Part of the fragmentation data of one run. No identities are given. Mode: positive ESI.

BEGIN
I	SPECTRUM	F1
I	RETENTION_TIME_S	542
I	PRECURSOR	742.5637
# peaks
146.9809[76%]
184.0725[51%]
381.2986[82%]
537.4847[43%]
537.5253[53%]
559.4703[55%]
603.5307[55%]
605.5493[73%]
683.4955[100%]
742.5679[80%]
END

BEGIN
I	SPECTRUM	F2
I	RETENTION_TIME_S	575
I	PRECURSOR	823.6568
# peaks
55.9327[9%]
184.0746[36%]
423.3225[100%]
424.3285[25%]
441.3318[24%]
570.5226[9%]
735.9539[9%]
756.5560[14%]
762.4782[8%]
766.5694[13%]
END

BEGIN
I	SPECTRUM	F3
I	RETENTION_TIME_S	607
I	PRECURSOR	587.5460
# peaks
153.0810[15%]
213.0757[25%]
243.2344[16%]
272.9843[17%]
425.3936[31%]
466.3933[15%]
527.3527[24%]
545.3587[52%]
546.3632[34%]
587.5519[100%]
END

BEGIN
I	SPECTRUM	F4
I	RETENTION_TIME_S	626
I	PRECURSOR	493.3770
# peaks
253.0403[37%]
309.1104[23%]
365.1826[17%]
405.3303[100%]
406.3295[47%]
433.3198[93%]
434.3210[38%]
451.3314[40%]
452.3364[22%]
493.3824[24%]
END

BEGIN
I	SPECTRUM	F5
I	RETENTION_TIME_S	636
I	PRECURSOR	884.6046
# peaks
145.0467[31%]
175.1316[51%]
207.9948[31%]
225.2181[41%]
299.2582[31%]
369.2635[53%]
370.2623[34%]
387.2730[66%]
388.2817[29%]
884.6027[100%]
END

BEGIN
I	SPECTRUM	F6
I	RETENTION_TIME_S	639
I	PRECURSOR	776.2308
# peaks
184.0732[100%]
223.0661[41%]
299.0612[34%]
355.0706[57%]
356.0677[25%]
359.0256[45%]
371.1024[52%]
372.1008[41%]
429.0912[36%]
774.5402[25%]
END

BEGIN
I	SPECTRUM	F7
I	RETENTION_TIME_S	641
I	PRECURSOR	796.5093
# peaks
97.0739[16%]
135.0699[15%]
184.0753[25%]
203.1333[19%]
735.4736[16%]
737.4801[19%]
738.5488[100%]
739.5524[50%]
740.5576[34%]
793.4957[22%]
END

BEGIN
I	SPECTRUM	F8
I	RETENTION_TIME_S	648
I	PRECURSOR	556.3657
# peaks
87.0436[100%]
133.0831[56%]
153.0710[49%]
201.2553[55%]
241.1553[50%]
256.2580[57%]
285.3087[61%]
299.1838[49%]
343.0260[54%]
411.2682[52%]
END

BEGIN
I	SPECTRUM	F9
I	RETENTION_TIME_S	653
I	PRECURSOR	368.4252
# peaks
110.1079[10%]
160.1237[9%]
165.0945[7%]
176.0679[7%]
188.1106[7%]
236.9577[9%]
324.3233[16%]
325.3350[7%]
366.1200[7%]
368.4266[100%]
END

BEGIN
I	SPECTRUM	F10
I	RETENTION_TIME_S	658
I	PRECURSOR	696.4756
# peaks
90.9736[18%]
222.9647[17%]
264.2682[100%]
311.2936[27%]
520.5044[29%]
567.3244[21%]
605.3618[21%]
661.4243[20%]
679.4518[17%]
680.4532[30%]
END

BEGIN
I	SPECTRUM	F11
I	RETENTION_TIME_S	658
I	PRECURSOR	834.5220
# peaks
87.0445[32%]
131.0272[18%]
167.0689[20%]
184.0716[63%]
185.0748[18%]
319.2060[21%]
776.5676[100%]
777.5707[54%]
777.7405[25%]
778.5780[27%]
END

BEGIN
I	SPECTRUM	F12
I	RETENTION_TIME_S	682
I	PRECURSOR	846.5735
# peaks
203.1264[15%]
239.0995[14%]
355.0703[40%]
361.1651[13%]
646.6354[13%]
778.5839[100%]
779.5825[42%]
780.5905[19%]
800.5782[14%]
808.0052[12%]
END

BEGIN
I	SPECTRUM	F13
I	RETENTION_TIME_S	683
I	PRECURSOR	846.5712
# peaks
87.0459[24%]
166.1328[11%]
184.1074[13%]
355.0672[20%]
397.3394[11%]
553.3276[12%]
599.5357[13%]
778.5805[100%]
779.5826[43%]
780.5892[26%]
END

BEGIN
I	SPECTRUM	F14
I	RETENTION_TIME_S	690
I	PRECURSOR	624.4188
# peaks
87.0471[13%]
264.2722[19%]
265.2696[14%]
296.2930[13%]
439.2053[42%]
495.2647[100%]
496.2704[35%]
551.3275[56%]
607.3916[28%]
608.3864[25%]
END

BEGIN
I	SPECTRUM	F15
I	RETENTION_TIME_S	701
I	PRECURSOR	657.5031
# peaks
131.0340[15%]
226.9421[14%]
268.8123[13%]
292.2946[15%]
319.2282[16%]
340.3141[15%]
391.1653[16%]
446.7190[16%]
655.3975[13%]
657.5019[100%]
END

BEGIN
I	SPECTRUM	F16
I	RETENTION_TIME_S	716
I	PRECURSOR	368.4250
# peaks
95.0844[14%]
107.0893[8%]
116.0493[9%]
145.0983[7%]
147.1192[8%]
175.1453[7%]
206.8409[7%]
242.9368[7%]
324.3246[27%]
368.4247[100%]
END

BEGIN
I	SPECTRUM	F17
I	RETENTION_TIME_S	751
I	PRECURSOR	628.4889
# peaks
87.0431[7%]
90.9739[7%]
229.1385[7%]
308.9100[9%]
313.2738[16%]
398.9144[7%]
468.3881[6%]
560.5005[100%]
561.5084[55%]
562.5095[11%]
END

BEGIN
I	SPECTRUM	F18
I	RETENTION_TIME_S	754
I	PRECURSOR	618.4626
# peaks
80.9482[12%]
99.0430[15%]
147.0863[15%]
155.1920[15%]
279.0826[13%]
560.5049[100%]
560.6013[22%]
561.5071[19%]
562.5124[20%]
615.5853[20%]
END

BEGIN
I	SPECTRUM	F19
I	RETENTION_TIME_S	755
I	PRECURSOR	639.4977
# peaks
157.1220[13%]
250.1828[12%]
255.2199[14%]
265.2796[15%]
282.2796[16%]
283.2648[17%]
337.2718[17%]
385.0896[13%]
637.5190[12%]
639.4937[100%]
END

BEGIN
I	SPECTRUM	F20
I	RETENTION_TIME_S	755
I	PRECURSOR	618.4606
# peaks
87.0471[18%]
207.1079[16%]
221.0853[14%]
221.2301[14%]
320.0717[15%]
395.3266[17%]
430.6757[16%]
560.5015[100%]
561.5085[18%]
615.5770[14%]
END

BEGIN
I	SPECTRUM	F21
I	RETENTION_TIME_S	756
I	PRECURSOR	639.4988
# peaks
88.0457[14%]
96.0953[13%]
124.9669[16%]
133.0974[14%]
233.1751[19%]
283.2686[15%]
338.2828[13%]
411.2693[15%]
481.3796[13%]
639.4963[100%]
END

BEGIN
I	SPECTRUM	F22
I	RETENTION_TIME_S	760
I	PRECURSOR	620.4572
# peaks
82.9453[14%]
125.1310[16%]
158.9654[15%]
163.1507[15%]
258.9763[16%]
560.5018[100%]
561.4937[79%]
561.6261[16%]
562.5049[40%]
618.6035[38%]
END

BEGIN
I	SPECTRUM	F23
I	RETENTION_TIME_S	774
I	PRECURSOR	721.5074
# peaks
176.1440[4%]
267.2638[4%]
309.2383[4%]
495.2732[5%]
496.2697[5%]
551.3308[14%]
607.3941[13%]
608.3829[7%]
663.4548[5%]
685.4351[100%]
END

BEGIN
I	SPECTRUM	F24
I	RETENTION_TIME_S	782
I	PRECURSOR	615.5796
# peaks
82.9401[12%]
157.1192[17%]
158.9686[13%]
283.2640[12%]
349.2776[15%]
507.2823[14%]
572.1674[13%]
577.0040[13%]
613.6438[16%]
615.5844[100%]
END

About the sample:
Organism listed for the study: Homo sapiens
Acquired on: maXis
Preparation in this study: Sputum-derived communities cultured in tubes, sectioned by depth, extracted with solvent; LC-MS/MS on a Bruker maXis.
Material: sputum culture section
Treatment: untreated
Study: 3D WinCF Tubes
Repository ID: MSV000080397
